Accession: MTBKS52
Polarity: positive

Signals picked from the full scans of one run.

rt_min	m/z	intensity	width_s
2.58	188.042	2.8e1	3
2.58	182.977	1.8e1	5
2.59	137.065	4.6e1	4
2.60	344.086	3.3e1	2
2.60	201.010	2.1e1	3
2.60	186.972	1.6e1	4
2.60	206.054	1.8e1	3
2.60	142.964	9.1e0	4
2.62	155.007	4.2e1	6
2.63	115.968	1.5e1	3
2.64	128.955	3.7e1	17
2.64	185.992	1.5e1	6
2.65	371.013	5.0e1	2
2.65	117.101	7.1e0	4
2.66	227.106	1.8e1	3
2.66	157.135	1.2e1	3
2.66	111.983	7.3e0	5
2.66	532.039	7.1e0	4
2.68	282.157	2.0e1	3
2.68	114.975	1.1e1	7
2.70	111.021	2.6e1	10
2.70	158.088	1.1e1	3
2.70	142.962	9.1e0	5
2.72	100.511	7.1e0	13
2.73	173.132	2.2e1	4
2.73	169.982	7.1e0	5
2.73	110.019	7.1e0	6
2.74	110.024	7.2e0	4
2.76	120.085	7.1e0	2
2.77	405.158	1.9e1	4
2.77	251.073	8.1e0	4
2.77	229.129	7.1e0	5
2.78	259.049	4.4e1	4
2.78	331.005	4.4e1	3
2.78	201.017	2.0e1	4
2.78	177.051	9.1e0	4
2.79	220.047	1.1e1	4
2.81	186.960	2.2e1	6
2.81	117.961	7.0e0	7
2.82	102.093	2.5e1	15
2.82	111.984	1.1e1	5
2.83	346.197	9.1e0	5
2.85	142.973	1.0e1	6
2.85	220.050	9.1e0	4
2.86	130.970	3.7e1	24
2.87	115.971	1.3e1	4
2.87	307.089	7.1e0	7
2.92	363.169	1.4e1	3
2.93	100.508	1.1e1	9
2.93	114.973	1.0e1	5
2.93	350.075	4.4e1	3
2.94	185.989	1.3e1	4
2.97	112.965	9.1e0	5
2.99	102.095	3.0e1	6
2.99	156.977	6.1e0	5
2.99	186.960	2.6e1	6
2.99	115.967	1.3e1	3
2.99	169.987	1.1e1	6
3.00	145.932	7.1e0	7
3.01	155.007	3.4e1	5
3.03	146.063	2.2e1	2
3.04	261.139	1.3e1	3
3.04	115.964	1.2e1	2
3.04	111.022	3.0e1	13
3.04	102.092	1.9e1	11
3.04	111.989	9.1e0	4
3.05	186.967	2.6e1	5
3.06	502.127	3.5e1	3
3.06	115.970	1.1e1	4
3.06	110.022	9.1e0	12
3.08	450.156	1.7e1	3
3.08	117.968	8.1e0	4
3.10	111.523	7.1e0	4
3.10	149.044	7.1e0	4
3.10	241.892	6.5e0	4
3.11	758.186	1.4e1	5
3.11	135.104	9.1e0	4
3.13	115.967	9.7e0	9
3.13	157.088	9.1e0	4
3.13	116.073	8.1e0	5
3.14	100.508	9.1e0	6
3.15	142.962	9.2e0	7
3.15	112.016	1.5e1	6
3.16	112.021	9.1e0	6
3.17	130.971	3.4e1	11
3.18	102.096	2.3e1	4
3.19	114.972	1.4e1	9
3.20	139.028	7.1e0	4
3.21	110.020	8.1e0	5
3.23	787.188	3.3e1	3
3.23	185.991	1.7e1	4
3.23	231.066	1.6e1	2
3.23	140.056	1.1e1	3
3.25	117.958	7.3e0	3
3.26	201.012	2.5e1	13
3.26	100.508	9.9e0	8
3.27	155.009	3.2e1	4
3.27	115.970	1.5e1	10
3.27	292.130	7.1e0	2
3.28	111.021	3.8e1	44
3.28	128.957	3.6e1	16
3.28	184.992	7.1e0	5
3.31	112.018	1.9e1	5
3.31	145.931	1.0e1	4
3.31	107.073	7.1e0	5
3.32	195.068	1.3e1	2
3.33	283.184	4.9e1	4
3.34	201.010	1.8e1	6
3.35	209.157	2.3e1	3
3.37	581.159	3.1e1	5
3.38	201.016	1.9e1	7
3.38	114.094	1.3e1	4
3.39	599.167	4.7e1	6
3.40	743.201	1.3e1	4
3.40	169.979	9.1e0	7
3.42	568.114	2.0e1	4
3.42	147.046	1.6e1	3
3.42	149.957	6.1e0	2
3.42	143.969	8.3e0	5
3.43	661.144	6.1e0	3
3.44	185.987	1.9e1	4
3.44	193.087	7.1e0	3
3.45	128.955	3.8e1	24
3.45	182.992	1.4e1	4
3.45	100.508	1.0e1	4
3.45	111.970	6.1e0	5
3.46	130.971	3.7e1	24
3.46	186.959	2.8e1	4
3.46	117.939	7.1e0	14
3.47	110.023	1.4e1	7
3.49	112.962	1.1e1	3
3.49	145.964	7.8e0	4
3.50	612.172	3.3e1	3
3.50	473.265	6.1e0	3
3.53	142.968	1.0e1	5
3.53	155.003	3.3e1	8
3.53	201.013	2.1e1	6
3.55	117.094	3.4e1	2
3.55	379.074	1.5e1	2
3.55	145.932	8.4e0	4
3.56	233.990	2.1e1	3
3.56	100.510	1.1e1	3
3.58	186.960	2.8e1	4
3.58	115.967	1.3e1	4
3.58	169.982	1.1e1	3
3.59	293.123	1.9e1	2
3.59	680.067	4.2e1	4
3.59	609.108	2.5e1	3
3.59	694.091	2.1e1	4
3.60	634.059	4.8e1	4
3.60	635.076	4.1e1	3
3.60	603.134	3.2e1	2
3.60	318.042	1.7e1	3
3.60	273.026	1.2e1	2
3.60	1193.296	1.1e1	3
3.60	547.574	7.1e0	4
3.64	130.162	2.0e1	3
3.65	139.963	1.1e1	4
3.66	112.021	1.6e1	6
3.67	115.972	1.6e1	4
3.68	444.213	2.7e1	3
3.69	147.051	2.6e1	4
3.70	201.010	1.9e1	6
3.70	655.197	3.2e1	4
3.71	186.962	3.2e1	9
3.71	744.223	2.2e1	3
3.72	263.153	1.6e1	3
3.72	145.937	7.1e0	5
3.73	185.986	1.6e1	6
3.75	110.020	1.4e1	13
3.75	100.511	1.1e1	4
3.76	143.970	7.1e0	4
3.76	184.995	7.1e0	5
3.77	743.207	2.7e1	3
3.78	603.138	4.2e1	8
3.79	265.158	5.0e1	3
3.79	610.611	2.4e1	3
3.80	1794.349	4.9e1	3
3.80	1797.356	3.8e1	2
3.80	724.061	3.1e1	3
3.81	1219.199	1.4e1	3
3.81	338.552	4.0e1	6
3.82	925.150	1.8e1	6
3.82	319.045	9.1e0	5
3.82	149.958	6.1e0	5
3.83	114.975	8.1e0	5
3.84	128.958	3.1e1	8
3.84	604.139	1.4e1	5
3.85	634.570	2.1e1	3
3.85	989.363	1.2e1	4
3.85	145.938	1.0e1	3
3.85	142.966	9.1e0	4
3.86	608.618	3.8e1	3
3.86	318.534	9.1e0	2
3.86	633.087	9.1e0	4
3.86	547.575	8.1e0	4
3.86	597.151	5.0e1	4
3.86	675.081	1.8e1	4
3.87	1199.219	4.6e1	3
3.87	1200.238	3.2e1	5
3.87	1710.451	2.3e1	2
3.87	600.611	2.2e1	3
3.88	599.606	2.8e1	4
3.89	618.056	3.2e1	3
3.90	186.965	2.0e1	4
3.91	757.207	2.4e1	3
3.91	143.961	8.1e0	4
3.92	614.493	2.6e1	4
3.92	333.048	2.5e1	4
3.93	612.412	4.6e1	3
3.93	626.180	1.2e1	4
3.94	633.145	4.4e1	3
3.95	787.217	3.7e1	3
3.95	142.965	9.2e0	4
3.96	128.954	3.4e1	16
3.96	185.987	1.6e1	4
3.96	100.510	1.0e1	4
3.97	111.023	2.8e1	8
3.97	640.273	2.2e1	5
3.97	115.966	1.1e1	11
3.98	201.010	1.9e1	9
3.98	114.974	8.1e0	5
3.99	128.957	3.5e1	5
3.99	169.985	1.2e1	5
4.00	635.295	1.5e1	4
4.00	139.992	1.2e1	9
4.01	435.962	8.1e0	4
4.03	110.019	1.3e1	8
4.03	112.018	1.3e1	16
4.04	653.325	2.8e1	5
4.05	901.157	2.5e1	2
4.05	1186.199	2.0e1	5
4.05	584.121	1.7e1	3
4.06	330.554	3.0e1	4
4.08	478.566	3.8e1	4
4.08	677.140	4.9e1	3
4.08	595.180	3.9e1	4
4.08	436.026	3.5e1	4
4.08	435.015	1.5e1	5
4.08	437.019	1.0e1	4
4.09	1406.197	4.1e1	2
4.09	481.985	2.6e1	3
4.09	186.961	1.7e1	4
4.10	293.075	3.8e1	4
4.10	115.964	8.7e0	5
4.11	612.164	4.9e1	7
4.11	548.012	2.1e1	4
4.11	842.093	1.7e1	4
4.14	130.971	3.5e1	8
4.14	155.004	3.3e1	4
4.15	1182.217	5.0e1	4
4.15	619.072	5.0e1	5
4.15	620.095	2.1e1	3
4.15	613.159	1.4e1	4
4.16	587.140	4.5e1	6
4.16	593.134	3.9e1	5
4.16	1184.242	2.8e1	3
4.16	1151.289	1.9e1	4
4.16	568.567	1.9e1	4
4.16	900.645	1.5e1	5
4.16	279.524	6.1e0	2
4.17	665.081	2.8e1	4
4.17	330.559	2.4e1	4
4.18	185.990	1.6e1	7
4.18	564.148	8.9e0	3
4.19	407.074	8.1e0	4
4.19	137.070	6.1e0	3
4.19	159.104	4.2e1	4
4.19	111.984	1.4e1	4
4.19	607.114	1.2e1	3
4.19	115.968	1.1e1	7
4.19	579.160	8.5e0	4
4.22	598.177	3.9e1	2
4.22	102.095	2.6e1	61
4.24	155.001	2.7e1	5
4.24	476.313	1.9e1	4
4.25	610.267	5.0e1	5
4.25	156.966	7.1e0	4
4.25	581.141	1.7e1	6
4.26	112.017	1.4e1	14
4.27	649.572	9.1e0	4
4.28	1837.391	4.6e1	2
4.28	1245.246	4.4e1	3
4.28	1189.321	3.3e1	4
4.28	1211.311	2.4e1	3
4.29	595.393	2.8e1	3
4.29	694.088	1.8e1	2
4.29	531.032	1.1e1	5
4.29	748.025	8.1e0	4
4.30	143.963	9.2e0	7
4.30	646.092	1.5e1	5
4.30	112.958	7.1e0	3
4.31	611.164	4.5e1	7
4.32	110.021	1.1e1	9
4.32	635.109	8.1e0	5
4.33	279.174	2.3e1	2
4.33	201.016	2.1e1	6
4.33	115.967	1.5e1	4
4.34	201.009	2.0e1	5
4.34	100.510	1.2e1	4
4.35	182.992	1.9e1	5
4.35	737.150	1.0e1	3
4.36	128.955	4.5e1	13
4.36	579.169	2.2e1	3
4.36	185.992	1.6e1	6
4.36	258.901	8.1e0	3
4.37	612.178	2.3e1	2
4.37	147.051	1.8e1	4
4.38	337.065	4.9e1	4
4.38	147.047	1.7e1	4
4.38	537.238	1.4e1	3
4.39	755.188	3.8e1	5
4.39	567.158	2.5e1	4
4.40	771.216	3.0e1	3
4.40	449.108	7.1e0	7
4.41	791.203	4.6e1	5
4.41	842.140	2.4e1	3
4.41	629.996	2.1e1	4
4.41	801.190	4.5e1	4
4.41	1464.303	4.1e1	2
4.42	631.174	1.4e1	3
4.43	786.199	3.7e1	4
4.43	657.161	1.9e1	3
4.43	631.062	1.2e1	3
4.44	112.019	1.9e1	2
4.44	421.063	1.6e1	4
4.45	155.003	4.3e1	6
4.45	185.990	1.3e1	4
4.46	578.160	6.1e0	5
4.46	169.982	1.1e1	4
4.47	182.991	2.0e1	7
4.47	612.165	1.9e1	11
4.47	201.010	1.8e1	4
4.47	111.986	1.7e1	8
4.47	804.783	1.4e1	3
4.48	102.094	2.6e1	20
4.49	737.082	2.9e1	4
4.49	112.959	7.1e0	4
4.50	112.022	1.2e1	4
4.51	802.225	4.7e1	2
4.51	593.154	4.6e1	4
4.51	115.967	1.4e1	3
4.52	142.963	1.1e1	13
4.54	130.971	4.1e1	28
4.55	145.936	1.2e1	3
4.55	628.192	8.1e0	4
4.56	143.970	1.1e1	3
4.57	155.004	3.6e1	4
4.57	235.183	1.0e1	7
4.57	115.972	2.1e1	5
4.58	112.018	1.8e1	8
4.58	169.979	1.1e1	4
4.61	626.170	2.1e1	3
4.62	356.234	3.0e1	3
4.63	163.137	4.2e1	3
4.63	433.018	7.1e0	4
4.63	201.014	2.5e1	4
4.64	369.124	4.3e1	3
4.64	137.063	2.5e1	3
4.64	110.020	1.4e1	13
4.64	111.973	6.9e0	6
4.65	669.175	4.7e1	3
4.66	594.150	4.1e1	4
4.66	139.988	9.1e0	5
4.66	566.178	8.1e0	5
4.67	225.156	6.1e0	3
4.68	165.058	2.2e1	4
4.68	115.965	1.9e1	7
4.68	102.093	2.6e1	2
4.69	115.970	1.5e1	7
4.74	438.004	2.3e1	3
4.75	142.968	1.5e1	6
4.76	201.013	2.8e1	5
4.76	626.288	1.6e1	3
4.76	171.996	1.2e1	10
4.77	139.995	1.2e1	4
4.79	128.955	3.5e1	6
4.79	155.009	3.3e1	3
4.79	145.976	8.9e0	2
4.81	182.987	2.4e1	4
4.82	169.985	1.9e1	3
4.82	111.523	1.0e1	4
4.83	147.048	5.0e1	4
4.83	130.967	3.4e1	5
4.83	207.071	3.3e1	4
4.84	823.223	3.7e1	4
4.84	679.101	3.0e1	6
4.85	1601.444	4.3e1	3
4.85	833.198	2.3e1	4
4.85	815.206	3.6e1	3
4.85	1293.360	3.1e1	3
4.85	1543.426	2.8e1	5
4.85	772.810	2.7e1	5
4.85	1294.342	2.2e1	3
4.85	1210.261	9.1e0	4
4.86	1594.354	3.7e1	4
4.86	813.184	3.6e1	4
4.86	782.669	2.9e1	4
4.86	110.021	1.6e1	15
4.86	496.143	1.0e1	4
